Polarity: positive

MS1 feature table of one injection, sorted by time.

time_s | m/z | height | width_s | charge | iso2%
23 | 431.240 | 1.2e4 | 2 | - | -
23 | 415.051 | 1.2e4 | 2 | - | -
23 | 527.163 | 1.1e4 | 2 | - | -
23 | 543.137 | 1.0e4 | 2 | - | -
23 | 432.238 | 8.9e3 | 2 | - | -
23 | 343.210 | 8.6e3 | 2 | - | -
23 | 546.304 | 8.4e3 | 1 | - | -
23 | 329.195 | 7.8e3 | 2 | - | -
23 | 331.206 | 7.5e3 | 3 | - | -
23 | 402.239 | 5.7e3 | 2 | - | -
23 | 346.245 | 5.5e3 | 2 | - | -
23 | 417.248 | 5.2e3 | 3 | - | -
23 | 357.249 | 4.5e3 | 3 | - | -
23 | 325.052 | 4.3e3 | 2 | - | -
23 | 359.202 | 4.2e3 | 2 | - | -
23 | 867.244 | 4.2e3 | 1 | - | -
24 | 158.026 | 3.3e4 | 11 | - | -
24 | 547.290 | 2.8e4 | 1 | 1 | -
24 | 112.049 | 2.6e4 | 2 | - | -
24 | 194.047 | 2.5e4 | 2 | - | -
24 | 186.108 | 2.4e4 | 2 | - | -
24 | 461.273 | 2.3e4 | 1 | 1 | -
24 | 371.059 | 2.1e4 | 1 | - | -
24 | 327.069 | 2.0e4 | 2 | - | -
24 | 348.072 | 2.0e4 | 3 | - | -
24 | 324.057 | 1.6e4 | 2 | - | -
24 | 362.016 | 1.6e4 | 2 | - | -
24 | 346.042 | 1.4e4 | 2 | - | -
24 | 345.215 | 1.4e4 | 2 | - | -
24 | 363.189 | 1.4e4 | 3 | - | -
24 | 375.222 | 1.4e4 | 2 | 1 | -
24 | 187.108 | 1.4e4 | 2 | - | -
24 | 231.098 | 1.3e4 | 2 | - | -
24 | 405.206 | 1.1e4 | 3 | - | -
24 | 386.240 | 1.1e4 | 2 | - | -
24 | 152.056 | 1.1e4 | 2 | - | -
24 | 170.073 | 1.1e4 | 1 | - | -
24 | 272.173 | 1.1e4 | 2 | - | -
24 | 125.069 | 9.8e3 | 2 | - | -
24 | 136.060 | 9.7e3 | 2 | - | -
24 | 430.241 | 8.6e3 | 2 | - | -
24 | 188.126 | 8.2e3 | 1 | - | -
24 | 388.232 | 7.1e3 | 2 | - | -
24 | 166.085 | 6.8e3 | 2 | - | -
24 | 431.043 | 6.6e3 | 2 | - | -
24 | 603.311 | 6.1e3 | 1 | - | -
24 | 373.219 | 5.6e3 | 2 | - | -
24 | 303.205 | 5.6e3 | 2 | - | -
24 | 315.203 | 5.0e3 | 4 | - | -
24 | 404.218 | 4.7e3 | 4 | - | -
24 | 403.238 | 4.7e3 | 2 | - | -
24 | 541.304 | 4.3e3 | 2 | - | -
24 | 409.019 | 4.3e3 | 1 | - | -
24 | 150.075 | 4.2e3 | 2 | - | -
24 | 320.112 | 4.2e3 | 2 | - | -
24 | 201.088 | 4.1e3 | 2 | - | -
24 | 372.075 | 4.1e3 | 2 | - | -
24 | 305.147 | 4.1e3 | 2 | - | -
24 | 192.159 | 1.8e4 | 1 | - | -
24 | 173.091 | 1.1e4 | 2 | - | -
24 | 334.124 | 6.8e3 | 2 | - | -
24 | 282.119 | 6.2e3 | 3 | - | -
24 | 306.133 | 5.5e3 | 2 | - | -
24 | 238.039 | 5.2e3 | 3 | - | -
24 | 234.905 | 4.6e3 | 2 | - | -
24 | 100.020 | 4.1e3 | 2 | - | -
24 | 204.380 | 2.4e4 | 1 | - | -
24 | 145.048 | 1.8e4 | 2 | - | -
24 | 275.933 | 5.4e3 | 2 | - | -
25 | 262.130 | 1.1e4 | 2 | - | -
25 | 147.112 | 8.1e3 | 8 | - | -
25 | 193.930 | 8.0e3 | 9 | - | -
25 | 279.092 | 6.3e3 | 4 | - | -
25 | 175.255 | 6.1e3 | 3 | - | -
26 | 176.121 | 1.4e4 | 5 | 1 | -
26 | 270.955 | 7.5e3 | 2 | - | -
26 | 279.096 | 6.5e3 | 7 | - | -
26 | 254.011 | 5.0e3 | 3 | - | -
26 | 136.930 | 2.6e4 | 9 | - | -
26 | 161.979 | 8.3e3 | 9 | - | -
26 | 316.994 | 7.7e3 | 8 | - | -
26 | 292.199 | 4.1e3 | 3 | - | -
27 | 236.070 | 1.2e4 | 3 | - | -
27 | 204.995 | 1.0e4 | 8 | - | -
27 | 207.986 | 4.2e3 | 8 | - | -
27 | 169.035 | 4.8e3 | 6 | - | -
27 | 179.989 | 4.2e3 | 5 | - | -
28 | 223.965 | 4.1e3 | 6 | - | -
28 | 270.952 | 8.4e3 | 4 | - | -
29 | 195.967 | 1.8e4 | 9 | - | -
29 | 218.983 | 1.1e4 | 7 | - | -
29 | 172.974 | 5.9e3 | 6 | - | -
29 | 232.013 | 4.2e3 | 3 | - | -
29 | 218.151 | 4.6e3 | 12 | - | -
30 | 142.975 | 5.0e3 | 6 | - | -
30 | 215.092 | 5.0e3 | 8 | - | -
31 | 110.007 | 1.8e4 | 6 | 1 | 23
31 | 245.112 | 4.3e3 | 3 | - | -
31 | 123.039 | 4.2e3 | 6 | - | -
31 | 128.949 | 1.5e4 | 8 | - | -
31 | 159.968 | 5.3e3 | 5 | - | -
31 | 198.185 | 3.2e4 | 11 | 1 | -
31 | 141.000 | 2.2e4 | 1 | - | -
31 | 77.038 | 1.5e4 | 1 | - | -
31 | 131.085 | 1.4e4 | 2 | - | -
31 | 194.154 | 1.3e4 | 2 | - | -
31 | 88.021 | 1.2e4 | 2 | - | -
31 | 151.033 | 8.8e3 | 1 | - | -
32 | 160.131 | 2.9e4 | 2 | 1 | -
32 | 152.055 | 1.2e4 | 2 | - | -
32 | 125.068 | 6.4e3 | 2 | - | -
32 | 167.012 | 4.9e3 | 7 | - | -
32 | 202.038 | 1.5e4 | 2 | - | -
32 | 176.121 | 4.3e3 | 3 | - | -
32 | 196.986 | 3.1e4 | 2 | - | -
32 | 247.041 | 1.2e4 | 6 | - | -
32 | 267.056 | 9.4e3 | 2 | - | -
32 | 254.001 | 6.4e3 | 3 | - | -
32 | 181.007 | 5.5e3 | 2 | - | -
32 | 207.981 | 4.5e3 | 4 | - | -
32 | 334.122 | 4.5e3 | 3 | - | -
33 | 361.183 | 2.3e4 | 2 | - | -
33 | 327.065 | 2.2e4 | 2 | 1 | -
33 | 371.111 | 1.8e4 | 1 | - | -
33 | 189.122 | 1.7e4 | 2 | - | -
33 | 192.008 | 1.3e4 | 1 | - | -
33 | 210.017 | 1.1e4 | 2 | - | -
33 | 186.110 | 9.6e3 | 2 | - | -
33 | 517.263 | 9.6e3 | 2 | 1 | -
33 | 331.043 | 8.8e3 | 1 | - | -
33 | 150.980 | 7.4e3 | 1 | - | -
33 | 392.128 | 6.6e3 | 2 | - | -
33 | 474.031 | 6.5e3 | 1 | - | -
33 | 96.007 | 5.4e3 | 2 | - | -
33 | 304.158 | 4.7e3 | 2 | - | -
33 | 324.057 | 2.4e4 | 2 | - | -
33 | 192.157 | 1.3e4 | 2 | - | -
33 | 346.038 | 1.0e4 | 2 | - | -
33 | 368.993 | 9.4e3 | 2 | - | -
33 | 362.011 | 7.8e3 | 2 | - | -
33 | 170.010 | 2.6e4 | 2 | 1 | -
33 | 128.985 | 2.0e4 | 2 | - | -
33 | 236.070 | 1.3e4 | 4 | - | -
33 | 280.136 | 5.9e3 | 2 | - | -
33 | 166.085 | 5.4e3 | 2 | - | -
33 | 244.968 | 4.2e3 | 4 | - | -
33 | 146.995 | 4.2e3 | 2 | - | -
34 | 110.011 | 3.2e4 | 2 | - | -
34 | 113.962 | 3.0e4 | 33 | 1 | 4
34 | 152.000 | 2.9e4 | 3 | 1 | -
34 | 110.974 | 2.8e4 | 2 | - | -
34 | 136.023 | 1.8e4 | 3 | - | -
34 | 309.048 | 1.7e4 | 2 | - | -
34 | 297.013 | 9.4e3 | 2 | - | -
34 | 173.011 | 9.0e3 | 2 | - | -
34 | 154.033 | 7.1e3 | 3 | - | -
34 | 316.988 | 6.5e3 | 2 | - | -
34 | 248.062 | 4.8e3 | 1 | - | -
34 | 139.016 | 4.2e3 | 6 | - | -
34 | 188.021 | 2.2e4 | 3 | - | -
34 | 204.380 | 1.9e4 | 2 | - | -
34 | 346.995 | 1.4e4 | 3 | - | -
34 | 145.048 | 1.4e4 | 2 | - | -
34 | 252.988 | 5.9e3 | 2 | - | -
34 | 393.002 | 5.4e3 | 3 | - | -
34 | 377.026 | 4.1e3 | 2 | - | -
34 | 302.969 | 7.5e3 | 4 | - | -
34 | 96.043 | 6.4e3 | 2 | - | -
35 | 337.053 | 1.1e4 | 2 | - | -
35 | 87.025 | 7.4e3 | 2 | - | -
35 | 249.046 | 5.1e3 | 4 | - | -
35 | 324.044 | 3.2e4 | 2 | - | -
35 | 313.051 | 4.9e3 | 5 | - | -
35 | 461.269 | 4.7e3 | 2 | - | -
35 | 325.043 | 4.5e3 | 2 | - | -
36 | 193.002 | 3.0e4 | 3 | - | -
36 | 300.005 | 9.1e3 | 2 | - | -
36 | 401.061 | 7.7e3 | 2 | 1 | -
36 | 288.028 | 6.7e3 | 2 | 2 | -
36 | 216.017 | 5.5e3 | 3 | - | -
36 | 317.535 | 5.0e3 | 1 | - | -
36 | 208.973 | 4.3e3 | 3 | - | -
36 | 311.030 | 3.4e4 | 2 | 1 | -
36 | 409.001 | 3.0e4 | 2 | - | -
36 | 374.025 | 3.0e4 | 2 | 1 | 3
36 | 205.019 | 2.8e4 | 3 | 1 | 15
36 | 247.138 | 2.4e4 | 3 | - | -
36 | 295.061 | 1.5e4 | 3 | - | -
36 | 156.017 | 1.3e4 | 3 | 2 | -
36 | 120.017 | 1.1e4 | 3 | 1 | -
36 | 160.027 | 1.1e4 | 3 | - | -
36 | 236.967 | 1.0e4 | 3 | - | -
36 | 138.666 | 8.1e3 | 2 | - | -
36 | 341.057 | 7.1e3 | 2 | 1 | -
36 | 94.038 | 7.0e3 | 3 | - | -
36 | 239.006 | 6.8e3 | 3 | - | -
36 | 291.996 | 6.7e3 | 3 | - | -
36 | 327.001 | 5.9e3 | 2 | - | -
36 | 393.021 | 4.4e3 | 2 | - | -
36 | 272.963 | 2.6e4 | 3 | - | -
